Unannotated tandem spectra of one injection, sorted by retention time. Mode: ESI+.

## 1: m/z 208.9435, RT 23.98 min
208.944 730
203.938 836
192.069 999
191.085 211
190.934 57
185.970 247
185.928 695
184.969 152
175.805 56
173.074 352
168.925 78
168.899 55
167.917 177
138.058 194
122.040 54
120.048 165
84.960 128
72.045 360

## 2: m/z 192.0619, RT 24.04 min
169.035 829
168.940 169
166.988 80
151.978 62
151.024 145
146.030 88
135.988 61
128.020 999
123.965 87
120.024 73
113.964 73
110.009 240
109.903 79
104.883 53
100.025 83
96.995 60

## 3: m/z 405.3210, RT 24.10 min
405.322 363
387.310 55
171.014 36
169.035 999
153.040 21
151.024 471
135.029 49

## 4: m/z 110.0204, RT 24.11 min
105.004 27
100.025 31
96.010 27
87.005 999
77.999 771
72.938 26
68.983 25

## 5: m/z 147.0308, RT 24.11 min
142.025 99
130.038 40
124.015 999
123.965 174

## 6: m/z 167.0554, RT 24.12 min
167.056 113
149.045 57
143.997 43
125.986 52
102.971 107
84.960 999

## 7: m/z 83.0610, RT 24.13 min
83.061 999
72.028 51
71.030 304
62.025 171
56.050 156

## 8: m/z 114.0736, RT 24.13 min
108.959 35
91.058 245
90.948 316
73.047 201
72.938 999

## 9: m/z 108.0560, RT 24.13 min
108.056 999
89.030 56
81.045 278
67.030 182
65.945 46

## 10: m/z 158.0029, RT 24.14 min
158.003 38
139.963 29
129.979 52
125.003 999
111.969 221
106.992 681
97.008 173
95.974 24
78.998 126
70.942 28
63.003 27

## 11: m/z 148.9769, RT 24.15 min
148.977 516
121.029 999
107.086 489
51.043 423

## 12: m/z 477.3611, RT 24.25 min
477.361 333
459.352 35
241.074 40
225.079 65
225.060 100
224.064 32
223.064 999
207.069 73
91.058 35
73.047 65

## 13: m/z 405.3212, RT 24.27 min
405.322 347
387.311 45
171.014 24
169.035 999
155.019 23
151.024 491
135.030 46

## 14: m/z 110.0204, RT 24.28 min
105.004 62
100.025 37
87.005 999
82.014 23
77.999 748
72.938 26
68.983 47

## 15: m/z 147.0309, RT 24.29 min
142.026 84
124.015 999
123.965 180
123.851 47
120.056 73
83.875 44
78.879 56
63.042 44
52.934 46

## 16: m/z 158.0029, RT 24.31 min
158.003 42
139.963 34
129.979 55
125.003 999
111.969 268
106.992 702
97.008 209
95.974 27
78.998 119
70.942 41

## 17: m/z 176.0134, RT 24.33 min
176.013 200
166.029 24
158.003 567
148.019 42
147.969 20
134.961 23
130.008 28
125.003 999
122.019 21
116.977 30
106.992 884
97.008 128
78.998 82

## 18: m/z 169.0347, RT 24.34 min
169.035 338
164.040 39
151.024 114
146.030 270
128.020 999
118.035 61
110.009 306
105.004 23
100.025 110
95.086 31
86.993 35
82.014 91
81.070 38
68.983 33

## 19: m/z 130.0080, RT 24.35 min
130.008 110
125.036 21
125.003 43
120.024 267
106.992 48
105.019 20
102.013 57
97.008 999
96.046 22
88.991 21
88.953 51
84.961 27
78.998 337
68.953 87
60.987 47
57.070 23
56.966 29

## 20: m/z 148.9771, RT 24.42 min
121.029 999
98.889 397
84.960 898
81.045 426
67.922 401
58.087 331

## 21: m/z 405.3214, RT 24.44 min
405.322 390
387.312 41
171.014 26
169.035 999
153.040 23
151.024 431
135.030 25

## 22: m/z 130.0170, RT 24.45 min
125.003 35
120.024 286
106.993 43
102.023 28
102.014 31
97.008 999
88.953 32
78.998 366
74.097 22
68.953 75
60.987 46

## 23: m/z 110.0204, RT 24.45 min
105.004 95
100.025 80
87.005 999
82.014 51
77.999 731
69.045 45
68.994 24
68.983 80
56.966 29

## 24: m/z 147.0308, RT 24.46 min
142.026 72
124.850 77
124.015 999
123.965 125
120.056 108
107.893 66

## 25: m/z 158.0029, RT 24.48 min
158.003 57
139.963 38
129.979 79
125.003 999
111.969 321
106.992 716
97.008 197
95.974 30
78.998 128
70.943 34
63.003 21

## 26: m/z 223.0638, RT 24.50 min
223.064 456
207.032 147
204.928 122
199.996 999
181.986 124
178.179 90
176.981 526
176.972 242
149.023 379
128.951 140
121.101 91
90.085 81

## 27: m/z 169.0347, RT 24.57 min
169.035 443
164.040 28
151.042 25
151.024 176
146.030 267
128.020 999
123.117 29
118.035 61
110.009 297
109.101 21
100.025 121
95.086 39
86.993 35
86.965 25
86.956 22
82.014 61
81.070 43
68.983 32
67.055 20

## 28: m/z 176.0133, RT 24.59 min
176.013 241
158.003 526
148.018 34
130.017 35
130.008 32
125.003 999
122.019 39
106.992 842
97.008 114
78.998 93

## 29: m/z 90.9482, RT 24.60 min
88.024 39
79.018 221
73.047 31
72.938 96
70.013 98
68.012 22
56.965 999

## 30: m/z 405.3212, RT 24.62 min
405.322 343
387.312 30
171.014 27
169.035 999
153.004 21
151.024 447
135.029 33

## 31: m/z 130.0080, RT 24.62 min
130.008 48
125.003 25
120.024 299
106.992 38
102.022 25
102.013 57
97.008 999
88.982 23
88.953 44
78.998 348
68.953 98
60.987 34
57.071 22

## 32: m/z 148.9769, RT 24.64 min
121.028 999
107.086 461
84.960 917

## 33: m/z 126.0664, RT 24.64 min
126.066 32
102.971 107
84.960 999
83.086 55
56.965 21
55.055 29

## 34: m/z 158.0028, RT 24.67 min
158.003 46
139.963 37
129.979 62
125.003 999
111.969 340
106.992 758
97.008 213
95.974 66
78.998 108
70.942 39
63.003 22

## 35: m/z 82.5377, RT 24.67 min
71.030 999
62.024 328
56.050 84

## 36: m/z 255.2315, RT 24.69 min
255.232 32
236.938 131
231.933 210
213.923 999
203.938 28
201.923 53
195.912 58
185.928 30
183.912 175
169.933 67
55.935 64

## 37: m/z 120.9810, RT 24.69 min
102.971 114
93.070 46
84.960 999
81.024 44

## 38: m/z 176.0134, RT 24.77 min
176.013 215
158.003 623
148.019 26
134.987 24
130.017 38
130.008 26
125.003 999
122.020 30
116.977 24
111.969 46
106.992 845
97.008 113
78.998 90

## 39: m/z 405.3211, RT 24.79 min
405.322 362
387.311 35
171.014 33
169.035 999
151.024 471
135.029 33

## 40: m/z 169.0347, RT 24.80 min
169.035 477
164.040 33
151.042 25
151.024 168
146.030 242
128.019 999
123.117 24
123.081 31
118.035 62
110.009 264
107.086 21
105.003 24
100.025 109
95.086 28
86.993 60
86.956 30
82.014 56
81.071 49
68.983 43

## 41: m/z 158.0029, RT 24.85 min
158.003 40
139.963 58
129.979 107
125.003 999
116.976 22
111.969 404
106.992 727
97.008 171
95.974 75
88.953 26
78.998 123
70.942 44
63.003 28
54.948 22

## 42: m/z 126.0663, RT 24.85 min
102.971 104
84.960 999
84.056 28
83.086 66
56.965 25
55.055 31

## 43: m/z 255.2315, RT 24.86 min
255.232 34
236.939 119
231.933 199
213.923 999
203.939 28
201.923 47
195.912 57
185.928 44
183.912 182
169.933 76
81.070 22
55.935 53

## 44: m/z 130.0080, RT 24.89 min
130.008 68
125.003 40
120.024 312
107.002 28
102.022 23
102.013 68
97.008 999
88.953 42
88.076 28
84.081 24
78.998 375
68.953 92
60.987 43

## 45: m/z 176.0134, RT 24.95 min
176.014 257
166.029 25
158.003 637
148.019 41
130.017 35
125.003 999
122.019 30
116.977 32
106.992 872
97.008 108
78.998 69

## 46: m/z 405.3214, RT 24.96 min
405.322 332
387.309 40
171.014 35
169.035 999
151.024 430
135.029 25

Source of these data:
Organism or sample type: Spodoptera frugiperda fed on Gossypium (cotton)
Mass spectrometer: Q Exactive
Preparation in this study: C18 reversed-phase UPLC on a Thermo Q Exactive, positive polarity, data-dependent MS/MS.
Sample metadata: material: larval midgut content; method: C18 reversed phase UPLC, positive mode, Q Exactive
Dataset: Massive Cotton pos gutcontent faeces
